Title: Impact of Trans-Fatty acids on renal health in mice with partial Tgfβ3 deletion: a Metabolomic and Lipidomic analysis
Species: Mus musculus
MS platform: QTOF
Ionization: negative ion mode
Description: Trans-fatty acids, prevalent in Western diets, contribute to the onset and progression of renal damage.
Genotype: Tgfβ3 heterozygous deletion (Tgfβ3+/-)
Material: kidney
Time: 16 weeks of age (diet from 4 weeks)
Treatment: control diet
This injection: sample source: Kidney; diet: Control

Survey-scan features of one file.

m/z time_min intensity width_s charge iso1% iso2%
403.978 0.85 9.2e2 12 - - -
598.245 0.87 3.7e3 6 1 33 23
93.035 0.87 3.7e3 9 - - -
329.233 0.87 3.0e3 6 - - -
197.061 0.87 2.9e3 12 - - -
582.272 0.87 2.8e3 6 1 45 -
340.997 0.87 2.6e3 11 - - -
215.052 0.87 2.4e3 8 - - -
311.083 0.87 1.9e3 6 - - -
401.019 0.87 1.8e3 10 - - -
176.980 0.87 1.5e3 8 - - -
150.980 0.87 1.4e3 9 - - -
227.072 0.87 1.3e3 9 - - -
614.209 0.87 1.2e3 5 - - -
165.979 0.87 1.2e3 5 - - -
209.084 0.87 1.1e3 10 - - -
376.951 0.87 1.1e3 19 - - -
415.230 0.87 1.0e3 8 - - -
254.986 0.87 9.7e2 9 - - -
154.994 0.87 8.8e2 4 - - -
90.905 0.88 2.3e3 26 - - -
128.960 0.88 2.2e3 9 - - -
372.963 0.88 2.0e3 9 - - -
152.979 0.88 2.0e3 19 - - -
180.900 0.88 1.7e3 112 - - -
544.966 0.88 9.8e2 5 - - -
225.055 0.88 9.6e2 8 - - -
659.208 0.88 9.2e2 4 - - -
92.902 0.88 8.9e2 21 - - -
465.980 0.90 3.5e3 6 1 37 51
92.920 0.90 3.5e3 10 - - -
136.910 0.90 3.0e3 90 - - -
217.899 0.90 2.4e3 5 - - -
288.971 0.90 2.3e3 6 - - -
303.945 0.90 2.0e3 6 - - -
218.982 0.90 1.8e3 7 - - -
183.938 0.90 1.8e3 4 - - -
184.949 0.90 1.7e3 10 - - -
236.971 0.90 1.7e3 5 - - -
166.995 0.90 1.5e3 7 - - -
219.897 0.90 1.5e3 5 - - -
235.926 0.90 1.5e3 9 - - -
272.926 0.90 1.4e3 5 - - -
331.980 0.90 1.3e3 8 - - -
176.950 0.90 1.1e3 7 - - -
274.991 0.90 1.1e3 5 - - -
292.984 0.90 9.9e2 18 - - -
122.931 0.90 9.9e2 7 - - -
629.134 0.90 9.8e2 13 - - -
138.907 0.90 9.4e2 9 - - -
211.002 0.92 3.5e3 22 - - -
322.044 0.92 1.9e3 19 - - -
108.989 0.92 1.9e3 13 - - -
391.961 0.92 1.8e3 8 - - -
227.928 0.92 1.7e3 7 - - -
260.975 0.92 1.7e3 5 - - -
402.025 0.92 1.3e3 13 - - -
94.918 0.92 1.2e3 22 - - -
198.892 0.92 9.9e2 5 - - -
346.169 0.93 1.9e3 5 - - -
229.011 0.93 1.6e3 138 - - -
357.090 0.93 1.5e3 23 - - -
154.991 0.93 1.4e3 6 - - -
209.155 0.93 1.2e3 4 - - -
310.985 0.93 9.2e2 19 - - -
188.948 0.95 1.4e3 14 - - -
329.958 0.95 1.2e3 13 - - -
357.983 0.95 9.2e2 65 - - -
368.088 0.97 2.2e3 15 - - -
255.105 0.97 1.0e3 9 - - -
296.618 0.98 1.2e3 12 - - -
323.031 1.00 8.9e2 24 - - -
459.203 1.02 2.1e3 9 1 29 -
1047.936 1.02 1.3e3 48 - - -
548.092 1.02 9.2e2 8 1 52 -
221.154 1.03 1.8e3 4 - - -
354.071 1.03 1.3e3 20 - - -
236.105 1.03 1.3e3 5 - - -
294.181 1.03 1.3e3 6 - - -
210.911 1.03 1.2e3 46 - - -
1049.935 1.03 9.7e2 90 - - -
172.960 1.03 9.4e2 29 - - -
166.920 1.05 2.5e3 35 - - -
290.090 1.05 1.9e3 14 - - -
243.027 1.07 2.7e3 39 - - -
181.065 1.07 1.2e3 11 - - -
147.902 1.07 9.2e2 32 - - -
365.164 1.08 1.1e3 5 - - -
235.925 1.10 1.3e3 8 - - -
261.873 1.10 1.2e3 41 - - -
165.913 1.12 1.7e3 26 - - -
61.989 1.12 1.3e3 53 - - -
544.967 1.12 8.8e2 49 - - -
255.908 1.13 1.0e3 30 - - -
407.281 1.15 1.6e3 5 - - -
393.114 1.15 1.0e3 13 - - -
311.223 1.18 1.7e3 11 - - -
283.137 1.20 3.0e3 7 - - -
253.920 1.20 9.3e2 18 - - -
135.902 1.22 3.0e3 55 - - -
313.238 1.22 1.0e3 27 - - -
259.022 1.23 2.6e3 70 - - -
236.952 1.23 1.2e3 32 - - -
57.951 1.23 1.1e3 17 - - -
163.897 1.25 1.6e3 48 - - -
346.056 1.25 1.5e3 61 - - -
196.894 1.28 1.1e3 44 - - -
233.155 1.30 1.1e3 5 - - -
151.897 1.32 3.2e3 78 - - -
152.903 1.32 2.8e3 71 - - -
120.938 1.32 1.2e3 34 - - -
239.905 1.33 1.1e3 24 - - -
155.989 1.33 1.0e3 102 - - -
269.212 1.35 1.6e3 8 - - -
285.039 1.35 9.0e2 88 - - -
385.223 1.37 1.4e3 5 - - -
164.928 1.38 1.6e3 61 - - -
145.898 1.38 8.8e2 24 - - -
333.136 1.42 1.7e3 4 - - -
1186.149 1.42 1.6e3 5 1 42 -
350.126 1.42 1.5e3 6 - - -
164.896 1.42 9.5e2 59 - - -
315.254 1.43 1.8e3 7 - - -
310.968 1.47 1.3e3 10 - - -
182.897 1.47 9.5e2 43 - - -
236.953 1.53 1.1e3 11 - - -
253.920 1.53 1.0e3 13 - - -
323.169 1.55 1.2e3 18 - - -
983.993 1.57 1.9e3 180 - - -
293.211 1.58 1.4e3 8 - - -
917.520 1.58 1.4e3 6 - - -
266.158 1.60 2.4e3 9 - - -
485.140 1.60 1.7e3 16 1 52 -
271.228 1.62 1.7e3 10 - - -
256.954 1.62 1.0e3 31 - - -
377.162 1.62 9.5e2 6 - - -
431.212 1.62 9.0e2 6 - - -
279.164 1.65 3.1e3 9 - - -
221.155 1.65 1.6e3 4 - - -
440.150 1.65 1.1e3 5 - - -
255.233 1.67 2.0e3 8 - - -
225.916 1.70 1.1e3 63 - - -
248.081 1.72 2.2e3 56 - - -
319.228 1.75 1.6e3 12 - - -
197.028 1.77 1.8e3 17 - - -
343.228 1.77 1.4e3 16 - - -
184.004 1.77 9.8e2 18 - - -
485.279 1.78 3.1e3 7 1 27 -
183.012 1.78 3.0e3 9 - - -
379.157 1.78 2.0e3 6 - - -
529.306 1.78 1.7e3 6 1 24 -
573.332 1.80 1.0e3 7 - - -
128.975 1.82 9.8e2 79 - - -
328.185 1.83 9.9e2 13 - - -
292.982 1.83 9.8e2 37 - - -
281.249 1.87 1.0e3 8 - - -
442.166 1.87 1.0e3 7 - - -
619.289 1.93 9.4e2 8 - - -
361.167 1.95 1.1e3 7 - - -
235.925 1.97 1.6e3 64 - - -
303.031 1.97 1.5e3 114 - - -
421.227 2.02 2.4e3 8 1 24 -
176.951 2.02 8.9e2 57 - - -
154.975 2.03 3.2e3 168 - - -
236.952 2.03 1.5e3 116 - - -
253.218 2.03 9.1e2 7 - - -
531.273 2.07 2.5e3 9 1 38 -
386.238 2.07 1.3e3 5 - - -
410.236 2.08 1.4e3 6 1 32 -
340.985 2.08 9.5e2 44 - - -
262.859 2.10 1.0e3 53 - - -
393.172 2.12 2.5e3 9 - - -
206.988 2.13 3.0e3 40 - - -
225.917 2.13 1.3e3 146 - - -
129.880 2.13 1.1e3 127 - - -
538.316 2.15 2.3e3 11 1 33 -
327.233 2.15 2.2e3 18 - - -
142.897 2.15 9.6e2 189 - - -
299.260 2.18 2.5e3 11 1 23 -
664.300 2.18 9.8e2 8 - - -
640.299 2.23 1.0e3 8 - - -
256.012 2.25 1.2e3 150 - - -
386.984 2.25 9.5e2 52 - - -
362.237 2.28 1.6e3 7 - - -
592.266 2.30 1.7e3 7 1 34 -
624.204 2.30 1.4e3 6 - - -
58.959 2.33 2.5e3 210 - - -
598.253 2.33 1.0e3 9 - - -
694.956 2.35 3.1e3 235 - - -
279.233 2.35 2.0e3 20 - - -
600.203 2.35 1.4e3 8 1 31 -
645.200 2.35 1.4e3 8 1 37 -
599.195 2.35 1.1e3 6 - - -
552.310 2.38 3.5e3 11 1 36 -
680.318 2.38 1.2e3 11 - - -
528.310 2.40 3.5e3 12 1 37 -
460.003 2.40 1.8e3 157 - - -
305.216 2.42 2.3e3 10 - - -
656.318 2.42 1.1e3 14 - - -
255.942 2.42 9.4e2 82 - - -
376.950 2.42 9.4e2 62 - - -
434.238 2.43 1.0e3 6 - - -
616.300 2.43 9.6e2 14 - - -
709.253 2.43 9.4e2 12 - - -
632.319 2.45 1.5e3 11 - - -
542.337 2.47 1.7e3 8 - - -
256.934 2.47 1.5e3 141 - - -
557.289 2.48 1.6e3 8 - - -
558.292 2.48 1.1e3 7 - - -
582.191 2.48 9.0e2 9 - - -
311.962 2.50 8.9e2 85 - - -
469.285 2.52 2.2e3 7 1 43 -
472.177 2.52 9.2e2 15 - - -
206.988 2.53 3.3e3 11 - - -
235.925 2.53 1.7e3 22 - - -
407.188 2.53 1.5e3 8 - - -
590.343 2.55 2.6e3 18 1 33 -
513.310 2.55 1.0e3 7 - - -
271.228 2.57 1.2e3 5 - - -
388.253 2.57 9.8e2 8 - - -
551.196 2.60 1.1e3 8 - - -
415.226 2.60 1.0e3 27 - - -
552.203 2.62 2.5e3 7 1 33 -
597.201 2.62 1.8e3 8 - - -
542.249 2.62 9.0e2 8 - - -
582.234 2.62 8.9e2 8 - - -
172.866 2.62 8.8e2 84 - - -
550.254 2.63 1.6e3 7 - - -
606.318 2.70 1.6e3 12 - - -
417.212 2.70 1.6e3 22 - - -
753.241 2.70 9.5e2 12 1 58 -
206.988 2.72 3.6e3 7 - - -
685.253 2.72 3.2e3 11 1 47 16
265.972 2.72 1.9e3 481 - - -
640.255 2.72 1.7e3 11 1 34 -
671.277 2.72 1.6e3 11 1 45 -
502.294 2.72 1.2e3 10 - - -
1035.661 2.72 1.1e3 8 1 57 -
681.257 2.72 8.9e2 11 1 55 62
310.965 2.73 1.5e3 244 - - -
676.306 2.73 1.5e3 12 - - -
670.289 2.73 1.2e3 9 - - -
530.306 2.73 1.1e3 13 - - -
220.976 2.75 3.6e3 508 - - -
295.993 2.75 1.6e3 156 - - -
202.929 2.77 1.0e3 93 - - -
430.006 2.78 2.0e3 147 - - -
235.943 2.80 3.7e3 726 - - -
293.987 2.80 2.0e3 474 - - -
595.186 2.80 1.1e3 19 - - -
367.232 2.80 1.0e3 23 - - -
221.973 2.80 9.8e2 18 - - -
409.237 2.82 3.7e3 20 1 28 -
526.294 2.82 2.2e3 9 1 41 -
598.008 2.82 8.8e2 105 - - -
307.856 2.83 2.0e3 136 - - -
518.250 2.83 1.5e3 23 - - -
444.021 2.83 9.8e2 57 - - -
517.238 2.83 9.5e2 15 - - -
447.272 2.85 2.5e3 6 - - -
536.164 2.85 1.4e3 8 1 41 43
296.992 2.85 9.5e2 83 - - -
488.164 2.88 1.6e3 6 - - -
469.240 2.88 1.1e3 5 - - -
512.164 2.90 1.3e3 7 - - -
423.274 2.90 1.3e3 6 - - -
493.240 2.90 1.1e3 8 - - -
114.949 2.90 1.1e3 27 - - -
403.048 2.92 1.9e3 181 - - -
319.232 2.92 1.0e3 13 - - -
176.950 2.92 9.1e2 46 - - -
191.953 2.95 2.1e3 755 - - -
623.217 2.95 1.6e3 8 1 39 -
576.268 2.95 1.2e3 8 - - -
577.212 2.95 1.0e3 9 - - -
568.265 2.95 9.4e2 11 - - -
578.218 2.97 2.6e3 7 1 26 -
363.178 2.98 1.3e3 8 - - -
606.040 3.00 3.0e3 456 - - -
271.228 3.00 2.2e3 19 - - -
566.183 3.00 8.9e2 18 - - -
685.402 3.03 3.5e3 8 1 42 -
639.396 3.03 9.5e2 7 - - -
506.325 3.10 2.8e3 15 1 31 -
118.941 3.10 1.0e3 24 - - -
634.335 3.10 9.6e2 13 - - -
352.858 3.12 2.0e3 220 - - -
551.086 3.12 1.2e3 119 - - -
281.967 3.12 1.2e3 162 - - -
301.217 3.13 9.7e2 9 - - -
466.295 3.15 2.0e3 10 1 39 -
256.953 3.15 1.3e3 107 - - -
528.310 3.15 1.3e3 13 1 48 -
225.004 3.17 1.1e3 91 - - -
504.271 3.18 1.5e3 6 - - -
206.988 3.23 3.6e3 41 - - -
226.998 3.23 3.4e3 160 - - -
160.842 3.23 9.1e2 61 - - -
365.237 3.25 1.4e3 9 - - -
229.011 3.27 1.1e3 80 - - -
221.969 3.27 9.1e2 22 - - -
438.295 3.28 1.8e3 12 - - -
417.241 3.30 1.6e3 13 - - -
554.347 3.33 1.7e3 15 - - -
432.279 3.33 9.3e2 7 - - -
166.866 3.35 1.1e3 56 - - -
180.916 3.37 1.3e3 15 - - -
399.148 3.38 2.0e3 8 - - -
330.031 3.38 2.0e3 162 - - -
219.968 3.38 1.8e3 301 - - -
415.193 3.38 1.6e3 10 - - -
444.146 3.38 1.6e3 9 - - -
253.217 3.40 2.7e3 11 1 20 -
389.193 3.40 2.7e3 10 - - -
430.167 3.40 1.9e3 10 - - -
592.202 3.40 1.2e3 10 - - -
297.243 3.40 1.1e3 15 - - -
387.198 3.40 1.0e3 9 - - -
731.958 3.42 9.0e2 150 - - -
387.961 3.42 8.8e2 31 - - -
474.192 3.43 3.1e3 8 1 30 -
445.239 3.43 1.1e3 10 - - -
221.976 3.43 1.0e3 6 - - -
464.163 3.43 9.2e2 12 - - -
510.284 3.45 1.3e3 22 1 31 -
420.844 3.45 9.3e2 47 - - -
150.915 3.47 1.1e3 19 - - -
237.020 3.47 9.4e2 144 - - -
548.297 3.48 1.4e3 9 - - -
449.269 3.50 1.3e3 15 - - -
466.330 3.50 1.1e3 18 - - -
244.972 3.52 1.9e3 313 - - -
147.965 3.53 2.4e3 152 - - -
339.988 3.53 2.3e3 157 - - -
381.987 3.53 2.0e3 504 - - -
145.897 3.53 9.6e2 318 - - -
592.361 3.53 9.0e2 12 - - -
182.897 3.53 8.8e2 106 - - -
138.907 3.55 9.0e2 60 - - -
533.023 3.57 2.0e3 476 - - -
530.287 3.57 1.1e3 8 - - -
151.923 3.58 1.5e3 370 - - -
196.970 3.62 1.1e3 67 - - -
806.216 3.62 8.9e2 16 - - -
511.304 3.63 2.4e3 14 1 36 -
185.884 3.63 1.1e3 111 - - -
490.179 3.65 2.3e3 10 1 38 -
471.255 3.65 2.0e3 9 1 33 -
445.255 3.65 1.4e3 6 - - -
568.195 3.65 9.6e2 7 - - -
355.987 3.67 1.6e3 138 - - -
401.291 3.67 8.8e2 7 - - -
288.936 3.68 8.9e2 62 - - -
523.990 3.70 8.9e2 132 - - -
607.041 3.75 1.6e3 441 - - -
795.952 3.75 1.2e3 161 - - -
461.215 3.78 2.8e3 9 - - -
610.267 3.78 1.4e3 12 - - -
463.134 3.78 1.3e3 9 - - -
610.372 3.78 1.3e3 6 - - -
582.159 3.78 8.8e2 5 - - -
518.161 3.80 3.7e3 8 1 36 -
666.218 3.80 2.1e3 6 1 46 -
475.228 3.80 2.0e3 7 - - -
579.227 3.80 1.8e3 10 - - -
283.243 3.80 1.7e3 10 - - -
532.212 3.80 1.4e3 8 - - -
514.167 3.80 1.2e3 8 - - -
508.133 3.80 1.1e3 11 - - -
196.038 3.80 1.0e3 9 - - -
541.152 3.80 9.3e2 9 - - -
625.232 3.82 2.9e3 10 1 35 -
489.207 3.82 2.8e3 10 - - -
578.283 3.82 1.8e3 10 1 53 -
616.283 3.82 1.8e3 9 - - -
596.280 3.82 1.5e3 9 - - -
611.257 3.82 1.4e3 10 - - -
961.626 3.82 1.1e3 7 1 75 -
592.198 3.82 1.0e3 9 - - -
429.173 3.82 1.0e3 7 - - -
621.236 3.82 1.0e3 10 - - -
570.280 3.85 1.8e3 10 - - -
450.299 3.85 1.1e3 9 - - -
490.176 3.87 3.6e3 8 - - -
457.190 3.87 2.3e3 12 - - -
439.135 3.87 2.0e3 9 1 25 -
642.216 3.87 1.9e3 10 1 52 -
568.197 3.87 1.6e3 10 1 58 -
411.212 3.87 1.3e3 10 - - -
484.131 3.87 1.2e3 8 - - -
728.393 3.87 1.1e3 5 - - -
752.395 3.87 1.0e3 6 - - -
758.439 3.87 9.3e2 4 - - -
404.165 3.87 8.7e2 9 - - -
433.191 3.88 2.6e3 10 1 32 -
466.166 3.88 2.3e3 10 - - -
389.210 3.88 2.1e3 9 - - -
451.228 3.88 2.0e3 9 1 35 -
427.229 3.88 1.6e3 10 - - -
409.191 3.88 1.5e3 8 - - -
